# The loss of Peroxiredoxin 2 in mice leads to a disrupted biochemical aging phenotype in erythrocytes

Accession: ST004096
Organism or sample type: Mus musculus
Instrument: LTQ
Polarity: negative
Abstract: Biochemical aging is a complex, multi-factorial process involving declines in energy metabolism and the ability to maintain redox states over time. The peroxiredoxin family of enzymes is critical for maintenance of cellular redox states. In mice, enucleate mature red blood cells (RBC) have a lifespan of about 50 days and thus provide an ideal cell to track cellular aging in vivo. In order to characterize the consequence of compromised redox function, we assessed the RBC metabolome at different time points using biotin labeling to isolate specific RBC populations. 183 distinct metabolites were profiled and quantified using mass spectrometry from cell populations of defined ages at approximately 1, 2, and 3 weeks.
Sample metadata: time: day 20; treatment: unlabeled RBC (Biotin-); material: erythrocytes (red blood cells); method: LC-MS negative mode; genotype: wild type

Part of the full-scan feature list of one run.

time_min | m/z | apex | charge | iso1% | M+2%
1.90 | 252.2 | 1.6e3 | - | - | -
1.90 | 383.2 | 1.5e3 | - | - | -
1.90 | 273.0 | 1.3e3 | - | - | -
1.90 | 646.0 | 1.3e3 | - | - | -
1.91 | 367.2 | 6.6e3 | 1 | 27 | -
1.91 | 170.2 | 5.5e3 | - | - | -
1.91 | 562.3 | 3.5e3 | 1 | 30 | -
1.91 | 272.1 | 2.2e3 | - | - | -
1.92 | 194.2 | 3.2e3 | - | - | -
1.92 | 392.2 | 2.2e3 | - | - | -
1.92 | 258.9 | 1.9e3 | - | - | -
1.92 | 443.1 | 2.4e3 | - | - | -
1.92 | 377.1 | 1.7e3 | - | - | -
1.93 | 295.2 | 6.3e3 | 1 | 21 | -
1.93 | 220.3 | 1.9e3 | - | - | -
1.94 | 223.1 | 3.1e3 | - | - | -
1.95 | 120.3 | 2.4e3 | - | - | -
1.95 | 250.3 | 1.4e3 | - | - | -
1.96 | 221.2 | 3.3e3 | - | - | -
1.96 | 258.6 | 1.4e3 | - | - | -
1.97 | 178.2 | 5.7e3 | - | - | -
1.98 | 193.1 | 2.1e3 | - | - | -
2.00 | 242.3 | 1.6e3 | - | - | -
2.01 | 194.3 | 4.7e3 | - | - | -
2.02 | 443.1 | 6.0e3 | 1 | 17 | 11
2.02 | 132.3 | 5.5e3 | - | - | -
2.02 | 330.3 | 1.3e3 | - | - | -
2.03 | 160.3 | 2.6e3 | - | - | -
2.03 | 120.2 | 2.0e3 | - | - | -
2.04 | 286.5 | 1.4e3 | - | - | -
2.04 | 244.9 | 3.0e3 | - | - | -
2.04 | 427.1 | 1.9e3 | - | - | -
2.05 | 251.0 | 2.5e3 | - | - | -
2.05 | 372.7 | 2.0e3 | - | - | -
2.06 | 298.9 | 1.9e3 | - | - | -
2.07 | 267.1 | 1.8e3 | - | - | -
2.07 | 272.3 | 1.6e3 | - | - | -
2.07 | 259.0 | 1.5e3 | - | - | -
2.07 | 228.4 | 4.5e3 | - | - | -
2.08 | 758.2 | 2.2e3 | - | - | -
2.08 | 378.3 | 1.6e3 | - | - | -
2.08 | 365.0 | 1.5e3 | - | - | -
2.09 | 226.3 | 1.6e3 | - | - | -
2.09 | 202.3 | 1.4e3 | - | - | -
2.09 | 234.1 | 1.4e3 | - | - | -
2.10 | 316.6 | 2.5e3 | - | - | -
2.10 | 222.1 | 2.2e3 | - | - | -
2.11 | 485.1 | 2.2e3 | 1 | 25 | -
2.11 | 206.2 | 1.7e3 | - | - | -
2.11 | 328.2 | 1.8e3 | - | - | -
2.11 | 246.9 | 1.6e3 | - | - | -
2.11 | 400.2 | 1.4e3 | - | - | -
2.12 | 128.3 | 1.9e3 | - | - | -
2.13 | 156.5 | 3.0e3 | - | - | -
2.13 | 670.4 | 1.8e3 | 1 | 46 | -
2.14 | 647.7 | 3.2e3 | - | - | -
2.14 | 455.2 | 1.7e3 | - | - | -
2.14 | 307.9 | 1.5e3 | - | - | -
2.14 | 439.3 | 9.1e3 | 1 | 29 | -
2.14 | 189.2 | 2.9e3 | - | - | -
2.14 | 834.0 | 2.4e3 | - | - | -
2.14 | 834.8 | 2.2e3 | 1 | 73 | -
2.14 | 298.4 | 1.6e3 | - | - | -
2.14 | 342.0 | 1.5e3 | - | - | -
2.14 | 302.1 | 1.3e3 | - | - | -
2.15 | 292.0 | 5.6e3 | 1 | 32 | 15
2.15 | 225.2 | 2.7e3 | - | - | -
2.15 | 246.1 | 1.9e3 | - | - | -
2.15 | 833.4 | 1.6e3 | - | - | -
2.15 | 276.3 | 1.5e3 | - | - | -
2.15 | 267.9 | 1.5e3 | - | - | -
2.15 | 309.2 | 1.4e3 | - | - | -
2.15 | 260.1 | 1.4e3 | - | - | -
2.15 | 454.1 | 1.3e3 | - | - | -
2.16 | 339.3 | 6.2e3 | - | - | -
2.16 | 415.0 | 4.0e3 | - | - | -
2.16 | 938.7 | 3.8e3 | - | - | -
2.16 | 340.3 | 3.1e3 | - | - | -
2.16 | 291.2 | 2.6e3 | - | - | -
2.16 | 623.8 | 2.1e3 | - | - | -
2.16 | 330.6 | 2.0e3 | - | - | -
2.16 | 287.2 | 2.0e3 | - | - | -
2.16 | 300.4 | 1.8e3 | - | - | -
2.16 | 296.6 | 1.3e3 | - | - | -
2.17 | 647.0 | 3.3e3 | - | - | -
2.17 | 438.3 | 1.9e3 | - | - | -
2.17 | 338.7 | 1.6e3 | - | - | -
2.17 | 686.2 | 1.3e3 | - | - | -
2.17 | 305.2 | 1.3e3 | - | - | -
2.18 | 142.2 | 1.8e3 | - | - | -
2.18 | 224.1 | 1.7e3 | - | - | -
2.20 | 381.2 | 2.0e3 | 1 | 34 | -
2.21 | 132.3 | 3.7e3 | - | - | -
2.23 | 192.1 | 6.2e3 | - | - | -
2.23 | 784.2 | 3.7e3 | 1 | 21 | 17
2.23 | 806.2 | 1.5e3 | - | - | -
2.24 | 191.1 | 3.2e3 | - | - | -
2.25 | 312.6 | 1.4e3 | - | - | -
2.26 | 453.3 | 1.8e3 | - | - | -
2.27 | 250.6 | 2.2e3 | - | - | -
